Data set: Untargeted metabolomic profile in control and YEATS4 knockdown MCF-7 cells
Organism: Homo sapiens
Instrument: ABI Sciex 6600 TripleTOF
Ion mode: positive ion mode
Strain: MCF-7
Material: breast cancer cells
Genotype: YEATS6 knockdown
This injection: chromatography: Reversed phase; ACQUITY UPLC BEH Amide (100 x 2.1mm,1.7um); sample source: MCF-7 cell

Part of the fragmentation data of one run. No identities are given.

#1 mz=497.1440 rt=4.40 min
  77.9590 (67)
  136.1819 (33)
  195.0279 (33)
  221.1195 (33)
  256.9749 (100)
  259.1150 (33)
  273.0009 (33)
  273.8467 (33)
  274.9828 (33)
  278.7149 (33)
  286.0428 (33)
  323.7925 (33)
  338.9907 (67)
  342.2147 (33)
  346.0287 (33)
  347.0203 (33)
  348.1390 (33)
  351.7697 (33)
  363.8544 (33)
  370.0138 (33)
  370.4464 (33)
  371.0553 (33)
  393.0368 (100)
  414.9720 (100)
  419.0616 (67)
  435.0576 (67)
  437.0356 (100)
  452.1627 (67)

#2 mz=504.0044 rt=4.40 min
  70.0656 (11)
  79.9835 (11)
  245.9926 (11)
  256.9681 (11)
  258.7555 (11)
  270.9752 (11)
  289.8106 (11)
  338.1348 (11)
  338.9674 (11)
  346.0052 (100)
  347.9896 (11)
  354.9637 (11)
  355.0961 (23)
  360.9088 (11)
  362.0417 (23)
  364.0206 (11)
  370.3409 (11)
  373.0314 (11)
  382.1441 (11)
  384.1413 (11)
  391.9955 (11)
  403.1028 (11)
  414.9863 (11)
  422.2727 (11)
  431.0130 (11)
  442.4079 (11)
  443.9908 (11)
  503.9981 (45)

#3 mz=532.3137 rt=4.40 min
  55.0219 (9)
  87.0994 (9)
  89.0036 (9)
  115.0213 (9)
  133.1372 (9)
  143.0193 (34)
  175.1208 (9)
  199.2049 (9)
  215.0100 (9)
  219.9925 (9)
  230.9631 (9)
  288.8806 (9)
  304.1765 (9)
  319.0155 (9)
  330.1966 (9)
  345.9948 (9)
  355.2073 (9)
  357.1063 (9)
  364.0152 (9)
  383.9568 (9)
  387.9574 (9)
  399.9937 (9)
  401.1132 (26)
  402.2229 (9)
  420.0029 (17)
  472.1867 (43)
  504.1464 (17)
  532.3102 (100)

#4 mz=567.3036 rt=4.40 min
  90.9472 (25)
  98.9818 (25)
  136.0786 (25)
  141.9608 (25)
  198.2302 (50)
  200.1562 (25)
  211.1532 (25)
  228.1503 (25)
  235.1036 (50)
  271.1903 (50)
  280.2067 (25)
  308.0689 (25)
  315.1691 (25)
  348.0027 (25)
  349.1677 (50)
  349.7825 (25)
  367.3719 (25)
  382.6608 (25)
  409.9942 (25)
  417.2339 (25)
  418.1329 (25)
  423.8914 (25)
  434.2607 (75)
  436.0636 (25)
  462.2534 (100)
  507.1232 (75)
  532.3199 (100)
  567.3087 (50)

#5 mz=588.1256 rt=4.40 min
  143.0832 (20)
  150.0586 (20)
  166.0902 (20)
  196.2368 (20)
  272.0612 (20)
  331.8739 (20)
  430.1061 (20)
  432.9379 (40)
  439.1770 (20)
  457.2362 (20)
  462.2353 (20)
  467.1127 (20)
  479.1844 (20)
  487.0706 (40)
  488.0357 (20)
  506.0225 (40)
  507.0599 (20)
  525.9708 (20)
  526.1320 (20)
  528.1227 (20)
  528.2294 (20)
  529.8941 (20)
  544.1257 (40)
  558.1143 (20)
  558.6821 (20)
  567.3757 (40)
  570.0971 (20)
  588.1294 (100)

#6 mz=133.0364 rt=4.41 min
  40.0287 (4)
  41.0415 (42)
  42.0443 (49)
  43.0563 (19)
  44.0515 (94)
  45.0542 (55)
  45.9568 (4)
  46.9982 (11)
  49.0127 (4)
  53.0437 (7)
  55.0552 (7)
  56.0524 (7)
  57.0575 (18)
  58.0630 (11)
  58.9962 (14)
  59.9696 (4)
  61.0134 (68)
  61.9633 (4)
  68.0591 (7)
  69.0704 (30)
  70.0750 (50)
  70.9968 (14)
  72.0069 (39)
  74.9911 (11)
  77.0040 (7)
  85.0161 (11)
  86.1002 (14)
  87.1046 (100)

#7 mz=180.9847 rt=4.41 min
  54.9875 (6)
  71.9532 (3)
  98.9791 (100)

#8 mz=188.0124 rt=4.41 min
  54.9864 (7)
  56.9684 (3)
  71.9532 (10)
  72.0808 (2)
  79.9822 (3)
  81.9956 (3)
  86.9604 (2)
  91.0572 (2)
  98.9777 (100)
  100.0783 (4)
  102.9327 (2)
  103.9260 (4)
  115.0575 (3)
  117.0696 (2)
  118.0677 (16)
  143.0765 (6)
  144.0852 (4)
  146.0640 (3)
  146.9247 (2)
  170.0694 (2)

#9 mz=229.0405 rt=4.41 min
  54.9875 (7)
  55.9084 (7)
  56.9652 (73)
  70.0656 (28)
  71.9532 (21)
  72.9437 (7)
  79.9885 (7)
  81.9969 (100)
  85.9946 (7)
  86.0976 (44)
  86.9631 (21)
  94.0001 (56)
  97.9930 (7)
  98.9609 (14)
  100.9419 (14)
  102.9284 (14)
  103.9260 (40)
  108.0142 (14)
  109.9951 (14)
  112.0087 (14)
  115.9865 (37)
  118.9505 (21)
  120.0844 (14)
  125.9716 (14)
  139.9868 (21)
  142.0060 (21)
  146.9230 (28)
  188.0168 (14)

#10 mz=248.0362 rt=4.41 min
  56.9673 (45)
  61.0145 (4)
  67.9826 (4)
  70.0644 (4)
  71.0678 (4)
  71.9520 (12)
  72.9401 (4)
  81.9982 (100)
  82.9989 (12)
  83.9774 (4)
  86.0976 (12)
  86.9604 (21)
  94.0014 (21)
  98.9805 (67)
  100.9377 (12)
  102.9526 (21)
  103.9317 (12)
  109.9965 (12)
  112.0102 (12)
  115.9849 (8)
  118.9505 (30)
  120.0828 (12)
  136.0655 (17)
  142.0043 (61)
  144.0194 (12)
  146.9247 (12)
  188.0110 (26)
  202.0735 (8)

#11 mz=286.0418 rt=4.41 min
  56.9673 (25)
  67.9826 (49)
  70.0667 (25)
  72.9653 (25)
  86.0989 (25)
  98.9791 (100)
  116.0682 (25)
  119.0762 (25)
  132.9994 (25)
  140.9212 (25)
  145.0026 (25)
  147.0167 (37)
  154.9422 (49)
  156.9552 (49)
  160.9916 (25)
  170.0566 (37)
  172.9479 (49)
  173.0976 (37)
  174.0326 (25)
  176.0444 (37)
  184.9557 (37)
  186.0295 (37)
  204.0401 (88)
  222.0463 (25)
  223.0757 (25)
  227.0817 (25)
  240.1731 (25)
  268.0197 (37)

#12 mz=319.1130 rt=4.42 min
  56.9663 (13)
  72.9629 (7)
  81.9982 (21)
  86.0989 (10)
  98.9763 (7)
  102.9569 (13)
  103.9260 (10)
  109.9936 (10)
  112.0117 (7)
  118.9490 (10)
  119.9196 (7)
  121.9271 (3)
  125.0270 (3)
  132.1079 (3)
  135.9098 (3)
  140.0433 (16)
  142.0060 (16)
  144.0244 (10)
  154.9334 (7)
  170.0529 (16)
  188.0110 (100)
  204.0360 (7)
  206.0182 (7)
  214.9646 (10)
  245.9882 (7)
  256.9704 (7)
  301.1521 (10)
  319.1134 (7)
